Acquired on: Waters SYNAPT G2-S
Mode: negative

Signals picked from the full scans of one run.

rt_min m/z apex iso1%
8.96 147.044 3.3e3 -
8.98 389.152 1.2e4 30
8.98 423.113 1.2e4 31
8.98 268.156 1.2e4 -
8.98 543.186 1.0e4 -
8.98 533.239 1.0e4 30
8.98 463.235 1.0e4 -
8.98 249.150 9.8e3 -
8.98 536.288 8.4e3 -
8.98 595.151 8.0e3 -
8.98 583.201 7.7e3 31
8.98 451.144 7.7e3 -
8.98 483.081 7.6e3 -
8.98 533.158 6.4e3 -
8.98 313.073 5.7e3 -
8.98 253.181 5.2e3 -
8.98 418.226 5.2e3 -
8.98 219.048 4.7e3 -
8.98 248.130 4.6e3 -
8.98 551.204 4.0e3 -
8.98 289.181 3.6e3 -
8.98 753.364 3.4e3 -
8.98 204.025 3.4e3 -
8.99 333.171 1.4e4 -
8.99 399.053 1.1e4 19
8.99 453.214 1.1e4 -
8.99 348.190 7.7e3 -
8.99 499.256 7.1e3 -
8.99 273.186 5.0e3 -
9.01 226.145 2.3e4 -
9.01 537.220 2.1e4 -
9.01 301.181 1.8e4 18
9.01 285.150 1.0e4 -
9.01 201.113 9.7e3 -
9.01 629.080 8.0e3 25
9.01 747.236 5.6e3 -
9.01 525.272 4.9e3 -
9.01 563.249 4.3e3 -
9.01 403.234 3.9e3 -
9.01 419.172 3.8e3 -
